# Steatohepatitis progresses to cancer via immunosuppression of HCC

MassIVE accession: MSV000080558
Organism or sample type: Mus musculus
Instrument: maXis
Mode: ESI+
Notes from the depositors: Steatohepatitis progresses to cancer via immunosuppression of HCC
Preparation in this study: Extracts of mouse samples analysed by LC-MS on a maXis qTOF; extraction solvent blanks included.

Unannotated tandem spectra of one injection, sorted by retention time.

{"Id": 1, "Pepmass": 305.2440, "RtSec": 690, "Mz": [305.2424,113.0560,230.8597,289.1109,137.0059,303.1384,172.1084,225.1598,262.0351,91.0557,259.2045,289.0088,203.1220], "ab": [100,16,7,6,5,5,5,5,5,4,4,3,3]}

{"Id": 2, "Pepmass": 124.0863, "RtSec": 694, "Mz": [124.0858,116.9697], "ab": [100,5]}

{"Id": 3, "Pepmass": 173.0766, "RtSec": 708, "Mz": [173.0755,130.0597,98.9440,157.1743,128.1372,133.9284,146.1158], "ab": [100,13,12,9,6,4,4]}

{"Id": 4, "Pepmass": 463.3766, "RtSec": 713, "Mz": [463.3807,445.3817,139.0795,123.0794,150.0673,311.9892,418.3907,407.1611,446.3743,113.0959,446.2563,128.0778,135.0777,268.0583,245.1623,313.2704,452.7211,125.0546,296.1432,311.2650,348.3252,127.0759], "ab": [100,26,13,12,11,11,10,10,10,9,9,9,9,8,8,8,8,8,8,8,8,8]}

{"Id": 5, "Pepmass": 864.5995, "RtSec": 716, "Mz": [184.0721,292.2997,864.5974,534.3194,286.0648,861.6031,293.3025,390.2731,860.6124,535.3198,846.5820,385.2765,862.6412,603.5278,844.6262,806.5633,264.2654,311.3152,252.2683,563.5159,627.5316,270.0211], "ab": [100,90,87,53,37,27,24,22,20,20,18,17,14,11,11,11,10,10,9,9,9,7]}

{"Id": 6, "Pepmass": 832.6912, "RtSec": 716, "Mz": [184.0729,670.6324,652.6206,282.2788,671.6385,185.0763,283.9968,300.2911,830.5547,634.6082,146.9804,577.5245,653.6379,832.6932,264.2707,284.9939,812.8016,301.2856,281.2725,771.5267,412.3794,671.5941], "ab": [100,31,26,17,17,16,12,12,11,9,9,8,8,8,5,5,5,4,4,4,4,4]}

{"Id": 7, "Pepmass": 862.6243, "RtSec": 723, "Mz": [264.2661,520.5114,184.0722,534.3214,538.5159,265.2700,292.2992,844.6213,845.6168,282.2778,860.6070,539.5278,521.5101,862.6183,283.2824,846.5013,603.5429,286.0638,256.2615,846.5984,391.2863,265.9896], "ab": [100,47,43,28,25,25,23,20,20,19,18,17,15,13,9,9,9,9,7,6,6,5]}

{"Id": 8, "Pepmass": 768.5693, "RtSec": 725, "Mz": [184.0723,768.5791,768.5606,627.5324,766.5353,146.9813,185.0762,628.5416,585.4858,709.4742,164.0047,629.5488,723.4852,765.5624,625.5187,341.3018], "ab": [100,27,26,13,10,7,6,4,4,3,3,3,2,2,2,2]}

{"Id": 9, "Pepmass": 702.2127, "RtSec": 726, "Mz": [371.0993,445.1174,355.0686,223.0621,372.1013,299.0609,446.1196,297.0798,429.0887,184.0726,373.0977,356.0690,285.0083,359.0263,225.0408,281.0485,430.0902,447.1175,702.2081,266.9973,224.0645,431.0850], "ab": [100,60,56,40,39,32,28,28,28,26,25,20,20,18,17,16,14,12,12,10,9,9]}

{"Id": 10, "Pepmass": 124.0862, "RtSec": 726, "Mz": [124.0864,96.0819], "ab": [100,2]}

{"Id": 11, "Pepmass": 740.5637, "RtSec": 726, "Mz": [603.5342,184.0723,604.5403,740.5605,306.2812,558.4885,341.3006,682.4750,124.9992,121.0986,263.2344,146.9827,310.3119,267.2708,85.1014,738.5425], "ab": [100,50,17,14,4,4,4,3,3,3,3,3,2,2,2,2]}

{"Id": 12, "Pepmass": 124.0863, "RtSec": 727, "Mz": [124.0858,115.9626], "ab": [100,2]}

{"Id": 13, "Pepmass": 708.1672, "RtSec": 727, "Mz": [184.0718,357.0728,447.1143,705.5809,706.5383,371.1050,571.4738,708.1680,373.0939,285.0067,361.0233,299.0589,355.0660,705.2057,223.0598,225.0671,706.2167,446.1136,341.0235,448.1174,298.0872,706.1483], "ab": [100,87,56,49,49,44,40,37,36,34,30,29,29,29,26,26,25,25,24,24,23,23]}

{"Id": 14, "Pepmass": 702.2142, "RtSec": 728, "Mz": [184.0726,371.1018,355.0690,299.0606,225.0419,359.0315,223.0613,285.0121,429.0852,445.1162,372.0983,266.9960,356.0670,297.0818,281.0519,298.0796,430.0860,149.0438,207.0341,300.0553,373.0984,341.0169], "ab": [100,92,92,65,45,39,37,33,30,28,24,22,21,20,19,16,16,16,14,13,13,13]}

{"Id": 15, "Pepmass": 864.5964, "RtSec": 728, "Mz": [292.2995,864.6028,534.3232,286.0652,184.0706,293.3068,846.5080,125.0022,535.3295,848.4557,305.9833,310.3116,603.5395,849.4891,604.5376,862.5796,249.9893,536.3358,861.6404,563.5077,265.9895,313.2761], "ab": [100,94,84,62,48,34,29,24,24,21,20,19,18,16,16,16,16,15,15,14,13,13]}

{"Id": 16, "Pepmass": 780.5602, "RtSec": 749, "Mz": [184.0720,780.5579,185.0753,778.5736,387.2860,639.5839,125.0002,388.2914,640.5797,637.5559,307.3037], "ab": [100,21,9,7,6,6,5,4,3,3,3]}

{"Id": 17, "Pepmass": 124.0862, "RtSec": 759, "Mz": [124.0870,107.0619], "ab": [100,3]}

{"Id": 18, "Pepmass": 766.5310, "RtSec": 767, "Mz": [623.5032,184.0723,764.5235,624.5068,762.5904,763.5946,185.0762,625.5090,186.0762,629.5477,124.9988,354.2782,282.2789,131.0850,626.5120,239.2366,627.5333,385.2740,119.0847,313.2724,117.0680,133.0973], "ab": [100,82,57,43,17,14,13,10,9,6,4,4,3,3,3,3,3,3,2,2,2,2]}

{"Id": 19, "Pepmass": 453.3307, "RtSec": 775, "Mz": [453.3327,187.0348,199.0081,205.0430,173.0204,366.2254,282.2744,127.0060,140.9808,211.0351,437.3347,238.1434,121.0812,424.2498,352.3940], "ab": [100,58,13,9,9,9,7,6,5,5,5,5,5,4,4]}

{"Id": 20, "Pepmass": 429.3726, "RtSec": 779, "Mz": [429.3766,165.0889,427.3021,205.1266,124.9989,187.1089,317.2069,163.1079,358.1977,313.0848,419.2887,285.2532,136.0889,390.7248,373.3065,259.9967,133.0679,191.0887,265.2502,137.0706,416.1892,147.0768], "ab": [100,33,13,10,9,8,7,7,7,7,7,7,7,7,6,6,6,6,6,6,5,5]}

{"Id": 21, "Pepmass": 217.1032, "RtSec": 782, "Mz": [217.1053,185.0696,174.9614,133.9289,151.9348,200.1057], "ab": [100,12,12,7,7,6]}

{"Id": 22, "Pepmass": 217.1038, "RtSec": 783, "Mz": [217.1041,160.0858,187.0855], "ab": [100,7,6]}

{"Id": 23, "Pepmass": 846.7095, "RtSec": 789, "Mz": [684.6537,666.6401,685.6517,282.2773,667.6425,283.2842,782.5637,843.5617,300.2869,146.9823,844.0660,265.2501,843.6190,684.5812,184.0696,846.6995,649.6448,844.5611,292.3018,590.2039,630.6171,666.5919], "ab": [100,38,34,20,16,14,14,13,12,9,8,8,8,7,7,6,6,6,5,5,5,5]}

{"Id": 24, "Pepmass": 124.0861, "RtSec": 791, "Mz": [124.0866,83.0606], "ab": [100,3]}

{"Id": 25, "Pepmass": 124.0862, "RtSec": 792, "Mz": [124.0854,123.0917,124.0382,123.0556,124.0579,123.9740], "ab": [100,44,19,12,4,4]}

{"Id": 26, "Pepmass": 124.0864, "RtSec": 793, "Mz": [124.0857,123.0908,124.0381,123.9637], "ab": [100,14,13,8]}

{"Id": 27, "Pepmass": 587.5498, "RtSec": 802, "Mz": [587.5529,585.4811,277.2162,109.1024,482.6910,584.4542,218.1180,177.1038,199.1667,85.0663,217.1875,136.1152,419.1114,584.4108,391.3536,530.8862,540.4435,585.5559,303.2667,455.3882,568.4712,229.7788], "ab": [100,10,2,2,2,2,2,2,2,2,1,1,1,1,1,1,1,1,1,1,1,1]}

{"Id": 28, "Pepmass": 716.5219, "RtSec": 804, "Mz": [713.5732,575.4984,184.0744,716.5294,714.5732,576.5063,713.4432,362.2604,563.3763,714.4484,120.9632,331.2144,345.2353,133.0863,189.0046,291.2098,563.2764,714.4896,711.0925,123.1227,371.7523,237.2206], "ab": [100,98,65,54,36,33,17,14,14,13,13,10,10,10,10,10,10,10,9,9,9,9]}

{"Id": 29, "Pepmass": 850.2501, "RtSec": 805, "Mz": [355.0673,299.0604,371.0965,225.0415,445.1193,356.0673,359.0266,223.0627,429.0852,782.5563,285.0072,297.0804,850.2449,341.0128,207.0301,266.9952,783.5634,167.0513,372.0960,357.0686,360.0301,281.0477], "ab": [100,60,55,37,35,30,29,26,25,25,24,19,19,18,16,15,15,14,14,14,14,13]}

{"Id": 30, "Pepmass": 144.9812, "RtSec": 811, "Mz": [121.9658,144.9823,131.9610,86.0964,123.9638,127.9746], "ab": [100,78,33,17,12,11]}

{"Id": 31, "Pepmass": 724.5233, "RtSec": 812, "Mz": [724.5169,542.4934,666.4861,722.8755,361.2705,667.5108,583.5013,667.4970,722.5389,175.1302,438.2987,184.0728,279.2617,446.0043,364.2544,304.8629,563.5526,625.3542,658.5341,117.0912,233.1746,621.4238], "ab": [100,53,50,45,39,38,33,33,33,29,29,28,26,25,23,21,21,21,21,20,19,19]}

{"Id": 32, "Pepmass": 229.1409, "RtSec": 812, "Mz": [229.1379,134.1207,119.9731,129.9735,145.9543], "ab": [100,7,7,5,5]}

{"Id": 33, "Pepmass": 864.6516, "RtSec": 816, "Mz": [864.6506,862.6475,798.5618,862.6109,381.3806,270.0204,184.0769,530.3251,167.9798,562.5042,862.5214,303.2147,466.2581,311.2994,554.4456,105.0458,512.3069,587.4283,760.5857,233.2254,206.1449,283.9959], "ab": [100,6,6,6,5,5,5,4,4,4,4,4,4,3,3,3,3,3,3,3,3,3]}

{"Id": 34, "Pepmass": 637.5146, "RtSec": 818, "Mz": [637.5143,330.2516,635.5021,331.2530,308.2667,634.4849,634.5334,309.2692,307.2555,125.1360,116.0768,634.3407,306.2445,177.0789,624.1964,133.0894,382.2915,299.2601,327.3385,494.3742,159.1142,166.1350], "ab": [100,20,6,6,4,4,4,3,3,3,3,3,3,3,3,3,2,2,2,2,2,2]}

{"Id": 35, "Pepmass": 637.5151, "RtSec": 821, "Mz": [637.5161,330.2512,331.2477,635.4972,197.1609,635.5425,229.2148,204.0304,572.5469,187.0727,633.5605,203.1816,330.3996,601.5295,573.5231,81.0663,209.1284,263.2395,634.4869,180.1100,245.2287,83.0796], "ab": [100,34,18,16,15,14,13,13,12,12,10,10,10,10,9,9,9,9,9,9,9,8]}

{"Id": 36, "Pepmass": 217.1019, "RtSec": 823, "Mz": [217.1035,133.9138,148.0931,80.9448], "ab": [100,12,7,6]}

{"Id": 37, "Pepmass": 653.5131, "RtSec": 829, "Mz": [653.5091,346.2476,307.2611,651.4921,247.1633,264.2678,615.5385,289.1802,233.1471,308.2648,349.3036,109.0983,633.5421,148.0886,635.5833,191.1409,344.2350,259.1966,220.1464,209.1184,309.2733,573.5061], "ab": [100,33,19,19,8,5,3,3,3,3,3,3,3,3,3,2,2,2,2,2,2,2]}

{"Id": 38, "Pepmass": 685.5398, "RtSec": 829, "Mz": [685.5345,683.5566,683.6318,683.5100,664.6207,560.4933,682.6290,588.4753,683.2471,139.1133,418.2424,555.5067,99.1190,228.0761,307.2678,524.4747,247.1593,169.0492,484.3353,233.0818,344.9712,426.2560], "ab": [100,11,10,6,6,6,6,4,4,4,4,4,3,3,3,3,3,3,3,3,3,3]}

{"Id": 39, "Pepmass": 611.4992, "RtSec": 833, "Mz": [611.4986,609.4904,263.1624,305.2483,291.2325,203.1786,243.2177,330.2685,259.2471,369.3474,418.4236,609.3504,163.1086,164.9225,369.3176,135.1153,303.2228,159.1190,264.2668,511.4116,147.1136,467.3993], "ab": [100,55,23,15,11,10,10,10,8,8,8,8,7,7,7,6,6,6,6,6,6,6]}

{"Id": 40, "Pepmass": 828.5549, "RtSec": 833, "Mz": [826.6357,828.5520,645.4873,769.4742,86.0964,668.6158,184.0769,646.4826,770.4735,146.9834,650.6469,773.5190,669.6382,282.2698,300.2849,552.4489,771.4861,173.1299,622.4428,623.5073,328.3316,339.2808], "ab": [100,83,31,25,15,15,14,14,12,10,8,8,7,6,6,6,6,5,5,5,5,5]}

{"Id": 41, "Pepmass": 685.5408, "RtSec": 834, "Mz": [685.5406,683.5325,682.5507,683.4900,203.0392,137.0767,153.0021,331.2878,585.4868,239.1047,263.1819,339.2905,567.4933,226.0924,291.2894,391.2995,596.5322,681.4733,153.1374,271.1772,683.6046,103.0723], "ab": [100,11,6,4,4,3,3,3,3,3,3,3,3,3,3,3,3,3,3,3,3,3]}

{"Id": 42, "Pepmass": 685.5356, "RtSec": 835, "Mz": [685.5372,683.5516,683.5045,682.5486,485.3966,563.5229,169.0525,589.5094,278.0669,133.0821,681.7567,648.8685,139.0113,487.4337,561.5092,681.5571,246.1518,643.5893,303.1913,243.2134,337.2735,167.1773], "ab": [100,17,11,7,6,5,4,4,4,4,4,4,4,4,4,4,3,3,3,3,3,3]}

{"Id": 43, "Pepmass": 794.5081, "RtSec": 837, "Mz": [794.5079,184.0712,167.9785,226.0228,124.9377,791.5855,792.6061,146.9797,185.9894,655.5440,791.5391,652.5397,651.5359,655.5826,164.0075,735.5233,751.4688,725.5682,285.0121,484.3262,790.9957,345.2442], "ab": [100,32,25,17,15,15,13,12,12,8,8,8,7,6,5,5,5,5,5,5,5,5]}

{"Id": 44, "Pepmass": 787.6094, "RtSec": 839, "Mz": [184.0725,787.6092,783.5852,185.0762,784.5795,146.9817,578.5328,601.5184,785.5771,785.5250,124.9999,724.5023,725.5129,599.5137,86.0967], "ab": [100,23,16,13,12,5,4,4,3,3,3,2,2,2,2]}

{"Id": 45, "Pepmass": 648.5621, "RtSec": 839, "Mz": [307.2623,417.3780,285.2422,346.2573,175.1485,247.1674,371.3417,632.5375,507.4895,517.4374,157.1245,418.3773,308.2683,645.5437,641.1161,631.5372,641.5215,147.1149,615.5416,518.4131,286.2471,590.4575], "ab": [100,59,58,42,39,37,35,33,31,31,30,30,29,29,28,27,27,26,26,25,23,22]}

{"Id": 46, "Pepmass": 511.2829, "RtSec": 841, "Mz": [142.9383,511.2892,160.9461,81.0726,491.4821,473.4791,251.0247,283.1821,122.0729,455.4649,201.0164,380.8070,509.3205,361.3402,383.2173], "ab": [100,32,19,19,11,9,8,7,7,7,6,6,5,5,5]}

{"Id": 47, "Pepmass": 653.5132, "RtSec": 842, "Mz": [653.5134,346.2471,289.1777,275.1622,247.1665,347.2500,233.1465,344.2310,123.0397,149.0934,616.5320,651.4954,307.2632,259.2018,179.1035,193.1107,287.2431,194.1263,556.8320,265.2634,175.1088,425.2806], "ab": [100,7,3,2,2,2,1,1,1,1,1,1,1,1,1,1,1,1,1,1,1,1]}

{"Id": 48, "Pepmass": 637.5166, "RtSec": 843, "Mz": [637.5211,330.2508,635.5061,331.2608,178.1648,634.4747,198.1332,634.5878,616.5468,180.1108,426.2820,255.1357,223.1301,87.0424,274.1772,367.3082,330.2947,335.2493,635.0579,635.4267,365.3094,129.1037], "ab": [100,29,13,4,3,3,3,3,2,2,2,2,2,2,2,2,2,2,2,2,2,2]}

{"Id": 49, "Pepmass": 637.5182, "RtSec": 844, "Mz": [637.5168,330.2516,635.4976,634.4862,331.2526,607.9055,308.2651,362.2370,116.0778,249.2567,523.4473,223.1333,175.1512,164.1510,547.5030,511.2901,635.4510,124.0509,328.2345,603.3618,139.1060,305.9626], "ab": [100,19,7,4,3,2,2,2,2,2,2,2,1,1,1,1,1,1,1,1,1,1]}

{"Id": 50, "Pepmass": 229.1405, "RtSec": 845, "Mz": [229.1395,186.9917,161.0190,148.0870,214.1420,145.9497], "ab": [100,16,5,4,4,3]}

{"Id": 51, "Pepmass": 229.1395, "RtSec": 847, "Mz": [229.1400,186.9805,144.0846,145.9465,116.9516,169.0401], "ab": [100,17,8,8,7,7]}

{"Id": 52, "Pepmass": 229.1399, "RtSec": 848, "Mz": [229.1397,189.1110,120.0588,153.0427,163.9638,173.9372,188.9036,186.9746], "ab": [100,10,10,7,7,7,7,6]}

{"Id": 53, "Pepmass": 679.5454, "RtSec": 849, "Mz": [679.5506,537.4839,676.5734,677.4244,677.5162,339.2539,538.4856,580.4952,141.0988,343.3405,616.5654,264.8498,676.4155,347.2563,447.4492,608.5494,95.0967,97.1005,590.5577,675.9481,676.7935,417.3649], "ab": [100,8,4,3,3,3,3,2,2,2,2,2,2,1,1,1,1,1,1,1,1,1]}

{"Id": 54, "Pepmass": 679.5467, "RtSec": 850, "Mz": [679.5471,537.4846,313.2729,677.4797,677.3929,677.5309,676.5880,676.5231,571.5002,611.4937,142.9392,633.4779,511.2872,635.5047,538.4816,191.1041,193.0832,677.9688,585.4930,547.4987,308.2627,509.3972], "ab": [100,11,4,4,4,3,3,3,3,3,2,2,2,2,1,1,1,1,1,1,1,1]}

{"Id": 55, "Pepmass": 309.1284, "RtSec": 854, "Mz": [309.1294,163.1519,121.0983,147.1213,174.1368,291.2034,194.0173,223.0955,274.1797,199.0698,209.1507], "ab": [100,18,13,12,12,11,11,11,11,9,7]}

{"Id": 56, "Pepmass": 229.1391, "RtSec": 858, "Mz": [229.1408,163.9616,212.1250,129.9673,119.9736,109.0747,187.9818], "ab": [100,15,10,8,8,7,7]}

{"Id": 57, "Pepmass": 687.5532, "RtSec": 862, "Mz": [687.5543,685.5466,684.5635,519.4081,380.2556,685.4194,360.2787,368.3629,293.1953,97.0621,684.3461,633.4897,263.1653,163.1463,237.0670,448.3955,307.2556,239.1282,671.7946,270.3115,241.1771,405.2188], "ab": [100,13,8,3,3,3,2,2,2,2,2,2,2,2,2,2,2,2,2,1,1,1]}

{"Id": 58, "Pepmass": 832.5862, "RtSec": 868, "Mz": [832.5948,184.0731,829.5543,146.9805,828.5359,773.5189,645.4847,649.5203,830.5534,650.5256,86.0956,623.5040,646.4911,185.9908,769.4659,633.4709,373.2044,627.5251,793.4847,763.5652,770.4857,662.4846], "ab": [100,90,80,47,46,24,22,21,17,16,14,13,13,12,12,12,11,10,10,10,10,10]}

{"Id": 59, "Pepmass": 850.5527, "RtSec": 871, "Mz": [782.5616,850.5536,723.4936,783.5712,599.5009,146.9808,795.5057,847.5632,167.9810,847.6082,671.5056,724.4802,600.5049,649.5160,784.5710,807.9946,210.9303,780.5526,505.4494,796.4754,718.4872,725.5429], "ab": [100,60,44,34,27,23,19,16,13,11,11,11,10,10,10,10,9,9,9,8,8,8]}

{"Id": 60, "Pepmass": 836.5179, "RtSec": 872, "Mz": [836.5140,832.5856,184.0706,833.5927,146.9854,834.5895,650.5219,167.9800,649.5172,773.5151,633.4866,833.6630,373.2174,465.2280,86.0971,185.0774,380.2390,768.4872,99.0854,552.2374,627.5388,770.4922], "ab": [100,56,53,36,13,11,11,10,9,8,6,6,6,6,6,6,5,5,5,5,5,5]}

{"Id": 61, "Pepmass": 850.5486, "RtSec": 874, "Mz": [782.5674,146.9792,783.5730,723.4884,599.5020,577.5165,226.9483,724.4899,795.4917,794.5137,600.4875,671.4958,784.5789,467.2590,796.5089,265.2445,848.5496,672.5062,783.4514,847.5166,847.6053,233.0721], "ab": [100,38,33,32,32,17,16,16,13,13,12,10,9,9,9,9,8,8,8,8,8,7]}

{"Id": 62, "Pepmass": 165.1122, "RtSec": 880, "Mz": [165.1113,124.0841,148.0845,107.0573,126.1132,147.0637,120.9595,149.1177,121.9722,147.9471], "ab": [100,52,37,28,21,14,13,11,10,10]}

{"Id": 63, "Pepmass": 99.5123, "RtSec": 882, "Mz": [97.0100,88.0050,87.0063,78.9996,98.0105,89.0013,96.0091,97.9695,84.9957,78.0014,97.0589,83.9963], "ab": [100,74,16,14,12,12,7,3,3,3,3,3]}
